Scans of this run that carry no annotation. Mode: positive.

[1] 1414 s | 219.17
109.025 6;
121.027 7;
133.177 5;
134.947 13;
147.077 11;
149.127 7;
158.972 8;
160.089 6;
161.152 8;
163.200 16;
173.008 9;
175.093 10;
175.957 7;
176.988 27;
178.228 5;
187.090 6;
191.144 10;
201.024 54;
202.165 5;
203.039 64;
204.020 11;
219.173 100

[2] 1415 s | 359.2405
219.129 5;
231.059 9;
232.023 8;
233.135 5;
247.252 8;
255.093 6;
271.180 8;
281.136 9;
295.326 14;
302.990 8;
309.355 13;
313.968 9;
315.317 8;
316.186 10;
316.871 7;
320.280 8;
323.087 19;
331.198 10;
332.161 7;
340.138 11;
341.119 100;
342.113 24

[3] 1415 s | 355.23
103.082 8;
239.057 28;
253.134 12;
259.227 6;
271.104 39;
274.990 8;
281.148 98;
295.268 21;
296.178 5;
297.013 7;
299.018 85;
310.318 12;
311.150 15;
313.170 59;
313.985 10;
319.279 18;
320.180 5;
326.403 6;
328.211 6;
331.229 16;
337.138 100;
338.192 16

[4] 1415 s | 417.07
270.985 8;
287.992 3;
309.141 3;
311.694 5;
317.049 3;
319.075 4;
329.030 3;
335.076 3;
336.697 3;
343.211 5;
357.303 3;
358.128 5;
363.014 4;
373.193 4;
381.085 14;
387.246 3;
388.259 3;
389.116 8;
398.233 21;
398.966 100;
402.116 6;
403.217 4

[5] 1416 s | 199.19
80.944 28;
81.988 7;
86.059 9;
95.080 13;
96.058 8;
96.886 27;
97.879 7;
100.078 10;
110.115 9;
111.080 7;
114.078 8;
125.111 18;
129.003 10;
138.998 25;
139.909 13;
152.965 16;
154.130 9;
157.976 17;
171.032 26;
180.999 100;
181.998 29;
184.109 10

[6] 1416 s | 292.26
204.094 3;
205.211 2;
205.976 4;
215.074 2;
217.922 3;
219.153 100;
222.068 4;
230.206 2;
232.094 5;
233.105 2;
234.090 2;
235.122 3;
236.161 2;
245.975 7;
247.064 4;
248.279 3;
249.118 5;
264.080 4;
271.311 2;
274.174 18;
275.243 15;
277.174 3

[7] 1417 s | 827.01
373.267 42;
469.203 35;
477.198 26;
554.518 57;
555.203 37;
562.933 37;
611.324 57;
622.069 32;
624.147 44;
669.060 47;
670.372 31;
691.213 50;
719.081 50;
728.290 28;
745.448 31;
747.454 49;
773.428 36;
782.282 43;
791.334 41;
808.236 50;
808.779 20;
809.455 100

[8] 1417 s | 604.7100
269.103 14;
396.848 14;
419.230 16;
433.373 29;
477.365 19;
497.310 13;
516.469 13;
517.343 21;
522.578 17;
530.347 18;
532.437 12;
537.020 14;
543.255 17;
545.233 28;
560.189 40;
562.465 18;
563.931 24;
566.157 18;
567.425 16;
569.341 34;
586.175 69;
587.161 100

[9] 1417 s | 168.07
58.896 2;
60.033 1;
67.970 1;
83.910 1;
85.999 1;
98.041 12;
101.090 1;
107.901 8;
108.881 8;
110.019 2;
111.991 3;
124.068 20;
125.951 100;
126.842 11;
138.104 25;
140.048 17;
145.188 2;
149.904 35;
151.040 6

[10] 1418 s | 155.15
72.930 100;
80.872 2;
84.969 5;
96.068 4;
97.102 2;
98.940 2;
110.122 2;
112.992 8;
113.850 28;
127.011 5;
136.993 28;
138.077 12

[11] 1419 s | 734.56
371.246 22;
422.920 18;
426.114 23;
516.368 16;
525.777 14;
544.696 17;
547.888 40;
590.421 12;
608.067 15;
620.005 12;
659.478 28;
662.570 19;
670.838 11;
673.017 45;
687.740 43;
689.066 15;
695.872 10;
696.616 15;
697.974 18;
699.454 15;
716.453 100;
717.297 48

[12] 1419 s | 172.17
59.968 2;
71.969 2;
83.889 2;
89.042 11;
89.964 6;
99.996 2;
112.032 2;
112.868 3;
116.005 34;
127.849 2;
130.047 100;
144.104 4;
153.994 26;
155.147 6;
157.069 6

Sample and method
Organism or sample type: Ircinia campana
Mass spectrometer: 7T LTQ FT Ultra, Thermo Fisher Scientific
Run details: material: seawater dissolved organic matter extract; setting: near-shore hard bottom reef; treatment: exhalent seawater; method: reverse phase LC, positive ESI, FT-ICR
Data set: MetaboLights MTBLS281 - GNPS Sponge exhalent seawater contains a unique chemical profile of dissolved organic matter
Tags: Coral reef sea water
